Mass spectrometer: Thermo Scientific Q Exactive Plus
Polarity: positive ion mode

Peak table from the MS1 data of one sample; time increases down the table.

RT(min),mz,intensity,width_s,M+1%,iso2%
13.87,723.4850,1.8e6,5,-,-
13.87,89.0599,1.0e6,7,-,-
13.87,85.1015,9.0e5,5,-,-
13.87,102.5851,7.5e5,2,-,-
13.87,224.1233,7.3e5,2,-,-
13.87,551.3935,6.3e5,4,-,-
13.87,473.3071,6.1e5,5,-,-
13.87,676.4264,5.8e5,3,-,-
13.87,424.3622,5.8e5,2,-,-
13.87,99.0133,4.8e5,3,-,-
13.88,679.4585,3.1e6,2,-,-
13.88,848.6279,2.7e6,9,52,-
13.88,424.8179,1.5e6,6,19,-
13.88,632.3985,1.3e6,3,-,-
13.88,435.8089,8.5e5,7,38,-
13.88,638.4567,8.4e5,7,67,-
13.88,660.4686,6.7e5,5,-,-
13.88,433.3310,6.0e5,7,59,-
13.90,394.3518,2.7e6,3,-,-
13.90,529.3803,1.6e6,3,55,-
13.90,209.1379,6.4e5,2,-,-
13.91,635.4323,3.9e6,3,36,-
13.91,613.4505,1.7e6,3,-,-
13.91,616.4427,9.7e5,6,65,-
13.92,507.3675,3.3e6,3,57,-
13.92,569.4244,2.5e6,4,-,-
13.92,396.2186,2.1e6,3,24,27
13.92,686.4668,1.5e6,5,31,-
13.92,349.2728,1.4e6,5,-,-
13.92,501.3384,1.2e6,4,-,-
13.92,165.1118,1.2e6,3,-,-
13.92,350.3257,7.4e5,2,-,-
13.94,732.5448,3.1e6,8,44,-
13.94,544.3462,2.3e6,3,-,-
13.94,247.2417,7.0e5,3,-,-
13.94,700.4454,6.6e5,4,48,-
13.94,758.5236,5.7e5,6,-,-
13.95,457.3124,2.2e6,4,29,-
13.95,594.4306,1.1e6,8,67,-
13.95,476.8410,5.3e5,3,-,-
13.96,500.3205,2.8e6,3,-,-
13.96,526.4299,1.6e6,3,-,-
13.96,454.8280,1.5e6,3,61,-
13.96,572.4171,1.2e6,7,66,-
13.96,465.8195,1.1e6,3,-,-
13.96,764.4769,4.9e5,6,-,-
13.98,482.4034,3.2e6,3,-,-
13.98,85.1000,2.0e6,4,-,-
13.98,556.4047,1.6e6,3,-,-
13.98,908.6483,1.1e6,3,-,-
13.98,417.3353,8.4e5,2,-,-
13.98,89.0583,7.8e5,4,-,-
13.98,541.8905,4.5e5,6,-,-
13.99,438.3778,4.0e6,4,22,-
13.99,864.6230,4.0e6,4,43,-
13.99,413.2863,2.8e6,3,-,-
13.99,774.5547,2.0e6,4,29,-
13.99,394.3516,1.8e6,4,-,-
13.99,550.4037,1.5e6,6,46,-
13.99,165.1118,1.5e6,3,-,-
13.99,85.1014,1.4e6,4,-,-
13.99,528.3908,1.0e6,9,88,-
13.99,720.4512,1.0e6,3,-,-
13.99,846.6122,7.2e5,7,40,-
13.99,97.4233,6.9e5,5,-,-
13.99,427.3565,6.8e5,3,-,-
13.99,693.4739,6.4e5,5,-,-
13.99,436.3626,6.3e5,3,-,-
13.99,391.3039,6.2e5,4,-,-
13.99,111.5215,4.7e5,8,-,-
14.00,512.3778,2.3e6,5,-,-
14.00,432.8147,1.8e6,3,50,-
14.00,443.8064,1.4e6,3,33,-
14.00,649.4472,8.9e5,5,-,-
14.01,456.2944,2.4e6,3,29,-
14.01,676.4249,1.3e6,5,47,-
14.01,461.2497,1.2e6,3,-,-
14.01,825.5521,5.7e5,3,-,-
14.01,579.4066,5.5e5,5,94,-
14.01,553.7238,4.9e5,5,92,-
14.01,423.8099,4.9e5,6,-,-
14.03,410.8023,2.7e6,3,47,-
14.03,421.7931,2.6e6,3,50,-
14.03,283.2238,1.5e6,3,-,-
14.03,369.2603,1.4e6,3,-,-
14.03,261.2419,8.1e5,7,-,-
14.03,402.2890,7.4e5,3,-,-
14.03,295.2627,6.5e5,5,-,-
14.03,432.3232,5.6e5,6,-,-
14.04,468.3519,2.7e6,3,-,-
14.04,632.3991,1.5e6,4,39,-
14.04,357.2780,1.2e6,3,-,-
14.04,506.3780,1.1e6,7,52,-
14.04,730.4929,1.1e6,5,38,-
14.04,228.2319,8.6e5,3,-,-
14.04,658.4718,6.5e5,6,-,-
14.05,781.5265,1.3e6,3,50,-
14.05,564.2943,1.1e6,2,-,-
14.05,388.7893,9.9e5,3,-,-
14.05,380.2762,6.3e5,3,-,-
14.07,321.2395,3.6e6,3,20,-
14.07,320.2791,2.6e6,3,-,-
14.07,281.2471,1.8e6,3,-,-
14.07,605.4219,1.3e6,5,32,-
14.07,394.2033,1.0e6,3,-,-
14.07,614.4461,1.0e6,5,24,-
14.07,218.1187,7.9e5,3,-,-
14.07,316.2842,7.6e5,3,-,-
14.07,263.2366,7.0e5,3,-,-
14.07,440.3212,5.9e5,2,-,-
14.07,535.3805,5.2e5,5,58,-
14.08,424.3260,3.6e6,3,22,-
14.08,737.5005,2.5e6,3,40,-
14.08,588.3729,2.3e6,3,41,10
14.08,570.4199,1.4e6,5,-,-
14.08,715.5186,7.5e5,3,41,-
14.11,544.3464,3.3e6,3,36,-
14.11,693.4742,3.3e6,4,43,9
14.11,561.3960,1.8e6,6,-,-
14.11,380.2998,1.5e6,4,-,-
14.11,671.4924,1.2e6,3,36,-
14.11,507.3670,7.7e5,4,53,-
14.11,549.3015,7.2e5,3,-,-
14.11,430.2947,4.9e5,3,-,-
14.11,513.3677,4.5e5,6,62,-
14.12,558.4472,2.1e6,6,-,-
14.12,491.3547,5.9e5,5,56,-
14.12,524.3703,5.6e5,6,-,-
14.13,627.4663,2.7e6,3,26,-
14.13,818.5813,2.5e6,6,48,-
14.13,200.2004,1.5e6,3,-,-
14.13,485.3556,1.4e6,6,50,-
14.13,484.3652,1.1e6,6,56,-
14.13,665.4221,7.7e5,3,-,-
14.13,774.5549,7.4e5,4,32,-
14.13,711.5036,5.0e5,6,71,-
14.13,689.9913,4.5e5,7,-,-
14.15,463.3417,2.3e6,4,46,-
14.15,505.2759,2.3e6,3,-,-
14.16,394.3153,1.3e6,3,-,-
14.16,730.5294,1.1e6,6,43,-
14.16,399.2709,7.3e5,4,-,-
14.17,583.4402,3.4e6,3,32,-
14.17,621.3956,7.2e5,3,-,-
14.17,555.4287,5.9e5,4,-,-
14.17,443.2969,5.1e5,9,-,-
14.18,427.3563,3.4e6,5,33,-
14.18,441.3286,3.4e6,4,40,-
14.18,686.5030,3.1e6,3,54,-
14.18,165.0906,2.2e6,5,-,-
14.18,438.3415,1.9e6,5,19,-
14.18,614.4456,1.1e6,5,-,-
14.18,492.3619,1.0e6,6,63,-
14.18,744.5077,8.8e5,6,31,25
14.18,658.4720,7.6e5,6,42,-
14.18,667.4780,6.4e5,9,82,-
14.18,816.5646,5.8e5,6,-,-
14.18,97.4232,5.8e5,12,-,-
14.18,443.8067,5.6e5,3,-,-
14.18,734.4663,5.3e5,4,-,-
14.18,484.3505,4.9e5,4,-,-
14.20,820.5963,1.9e6,3,38,-
14.20,584.4720,1.4e6,3,-,-
14.20,419.3157,1.0e6,3,-,-
14.20,174.1275,7.7e5,165,-,-
14.20,645.4647,6.7e5,8,80,-
14.20,445.3258,6.2e5,9,-,-
14.21,642.4766,4.2e6,4,36,-
14.21,570.4194,1.6e6,4,35,-
14.21,470.3495,1.5e6,5,-,-
14.21,461.2495,8.6e5,2,-,-
14.21,128.1431,7.4e5,96,-,-
14.22,540.4450,3.0e6,4,34,-
14.22,776.5704,2.5e6,5,53,-
14.22,646.4140,7.9e5,2,-,-
14.22,110.5215,7.7e5,9,-,-
14.22,455.3328,7.6e5,3,-,-
14.22,129.9872,7.1e5,11,-,-
14.24,462.8538,2.6e6,9,-,-
14.24,448.3367,1.6e6,6,65,-
14.24,602.3874,1.3e6,5,-,-
14.24,464.8297,1.2e6,9,67,-
14.24,533.3436,7.4e5,3,-,-
14.24,122.0961,6.2e5,50,-,-
14.24,589.3012,5.0e5,4,-,-
14.25,526.3937,2.5e6,3,34,-
14.25,453.8387,1.9e6,9,50,-
14.25,906.6696,1.6e6,8,48,17
14.25,623.4518,1.3e6,6,47,-
14.25,501.3536,1.2e6,4,-,-
14.25,461.3614,1.0e6,4,-,-
14.25,878.6379,6.0e5,4,-,-
14.25,89.0584,5.9e5,8,-,-
14.25,558.3990,5.1e5,11,-,-
14.26,431.3507,4.3e6,3,25,-
14.26,85.1000,1.8e6,6,-,-
14.26,467.3767,1.6e6,3,-,-
14.26,834.6115,1.6e6,5,41,-
14.26,536.3883,1.5e6,3,55,-
14.26,693.4738,1.3e6,3,-,-
